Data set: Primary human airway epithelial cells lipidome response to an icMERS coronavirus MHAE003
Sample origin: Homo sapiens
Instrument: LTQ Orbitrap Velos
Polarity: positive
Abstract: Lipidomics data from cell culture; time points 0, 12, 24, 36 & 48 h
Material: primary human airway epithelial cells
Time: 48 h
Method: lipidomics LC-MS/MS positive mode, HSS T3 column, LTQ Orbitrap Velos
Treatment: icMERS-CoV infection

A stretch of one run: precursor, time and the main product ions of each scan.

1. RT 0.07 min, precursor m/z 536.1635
strong (>30%): 415.037 299.062 281.051 149.045
medium (5-30%): 359.029 344.977 341.018 239.095 223.064 221.085 167.056
weak (<5%): 355.069 326.965 225.043

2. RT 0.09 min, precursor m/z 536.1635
strong (>30%): 519.284 503.258
medium (5-30%): 281.128
weak (<5%): 517.800 281.828

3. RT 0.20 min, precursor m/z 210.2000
strong (>30%): 138.143
medium (5-30%): 138.838
weak (<5%): 166.132

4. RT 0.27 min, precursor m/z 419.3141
strong (>30%): 275.134
medium (5-30%): 402.434 401.434 356.391 293.360 275.770 149.013
weak (<5%): 363.303 346.899 329.166 319.123 304.271 261.295 205.124

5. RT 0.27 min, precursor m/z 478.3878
strong (>30%): 160.901 144.927
medium (5-30%): 396.849 372.830 356.856 128.954
weak (<5%): 380.874 340.882 266.863 149.023

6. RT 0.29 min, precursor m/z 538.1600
strong (>30%): 417.034 301.059 300.062 299.062 283.048 281.051 167.055 149.045
medium (5-30%): 361.027 346.974 282.052 151.042 150.044 144.928

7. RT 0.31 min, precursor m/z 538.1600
strong (>30%): 521.299 505.281
medium (5-30%): 522.001 520.184 283.282 281.225
weak (<5%): 282.218

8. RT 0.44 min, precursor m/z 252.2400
strong (>30%): 153.174 138.157
medium (5-30%): 155.190 154.166
weak (<5%): 225.172 223.247 211.085 207.199 196.041 178.096 169.193 138.896 124.046 123.080

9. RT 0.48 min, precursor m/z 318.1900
strong (>30%): 301.291 300.268 258.039
medium (5-30%): 277.129 275.220 267.229 261.095 255.313 243.207 241.285 233.210 186.948 157.001 83.104

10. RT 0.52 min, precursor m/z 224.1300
strong (>30%): 152.173
medium (5-30%): 208.129 196.200 183.158 178.222 167.064 148.902 137.163 128.141 120.119 104.130
weak (<5%): 215.166 209.194 153.099

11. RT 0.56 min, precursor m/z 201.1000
strong (>30%): 160.006
medium (5-30%): 183.169 157.182 155.091 143.178 111.090
weak (<5%): 178.067 160.820 153.126 143.951 128.046 116.125 113.922 100.072

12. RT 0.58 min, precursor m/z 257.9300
strong (>30%): 241.295 216.958
medium (5-30%): 255.164 239.266 235.043 221.170 211.256 201.152 199.222 184.169 183.205 178.155 140.885 99.093

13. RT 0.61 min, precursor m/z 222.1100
strong (>30%): 204.194 179.109 178.185 163.147 162.055
medium (5-30%): 205.117 181.068 165.098 139.166 130.052 119.140 84.117

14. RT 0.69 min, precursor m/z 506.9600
strong (>30%): 489.200
medium (5-30%): 502.049 499.785 490.482 488.544 471.491 463.181 449.505 447.199 424.515 419.151 409.374 387.371 367.208

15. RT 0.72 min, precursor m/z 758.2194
strong (>30%): 415.034 359.029 341.018 299.062 281.052 221.085 149.045
medium (5-30%): 429.088 355.071 344.977 285.009 239.095 225.043 167.057

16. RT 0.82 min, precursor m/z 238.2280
strong (>30%): 220.190 197.053 181.194 139.141 138.184
medium (5-30%): 221.139 215.085 210.080 196.169 195.137 192.144 179.053 178.194 111.089

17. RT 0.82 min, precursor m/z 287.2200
strong (>30%): 177.067
medium (5-30%): 224.966 203.127 185.118 128.953
weak (<5%): 231.891 219.841 160.977 106.895 98.984

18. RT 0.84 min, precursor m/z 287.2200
strong (>30%): 245.228
medium (5-30%): 270.271 246.185 241.195 231.289 227.246 182.119 177.956 177.196
weak (<5%): 271.156 230.098 225.220 224.106 204.799

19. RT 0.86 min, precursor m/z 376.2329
strong (>30%): 359.296 317.288
medium (5-30%): 360.131 349.221 335.415 333.351 319.136 303.156 279.129 261.190 239.287 184.232 156.059 144.151

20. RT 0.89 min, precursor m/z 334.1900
strong (>30%): 317.252 289.137 274.248 271.132 109.147
medium (5-30%): 307.904 299.344 292.340 257.325 221.254 169.175 149.993 149.169 129.167

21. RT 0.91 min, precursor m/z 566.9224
strong (>30%): 549.298 507.243
medium (5-30%): 550.446 548.415 544.121 531.366 526.178 525.148 509.263 503.878 493.222 477.139 435.270 427.365

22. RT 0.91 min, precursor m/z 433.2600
strong (>30%): 98.984
medium (5-30%): 433.263 415.082 322.903 320.916 320.129 231.825 210.950 208.954 128.955
weak (<5%): 423.716 282.159 126.961 126.114

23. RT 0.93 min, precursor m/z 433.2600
strong (>30%): 416.491 415.284 373.206 323.080 321.150
medium (5-30%): 433.256 389.094 375.429 370.385 359.271 345.112 343.353 342.368 331.324

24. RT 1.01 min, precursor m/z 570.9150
strong (>30%): 562.730 553.289 552.494 526.026 511.173
medium (5-30%): 554.345 530.297 527.102 510.160 507.567 484.820 473.114 396.065 357.361

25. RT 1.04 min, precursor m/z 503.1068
strong (>30%): 485.229 443.108 440.237 415.201 281.145
medium (5-30%): 486.378 484.555 459.339 447.479 431.336 426.894 385.318 363.153 221.126

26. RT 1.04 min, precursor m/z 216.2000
strong (>30%): 198.185
weak (<5%): 192.808 156.980 139.936 98.137

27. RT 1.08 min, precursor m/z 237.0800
strong (>30%): 196.052 195.108
medium (5-30%): 201.136 181.189 179.196 178.164 177.206 161.933 161.147 103.140
weak (<5%): 135.014 127.087 116.852 107.134

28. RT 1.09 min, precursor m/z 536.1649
strong (>30%): 415.036 299.062 281.051 149.045
medium (5-30%): 359.029 344.976 341.018 239.095 223.064 221.084 167.055
weak (<5%): 503.107 326.964 225.043

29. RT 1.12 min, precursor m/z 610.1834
strong (>30%): 355.070 285.010
medium (5-30%): 418.995 415.036 400.985 299.062 281.051 239.095 221.084 167.055 149.045
weak (<5%): 489.056 373.080 344.976

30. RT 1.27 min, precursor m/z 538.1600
strong (>30%): 417.035 346.975 301.059 300.062 299.062 283.048 281.051 149.045
medium (5-30%): 416.035 361.026 344.976 282.051 167.056 151.042
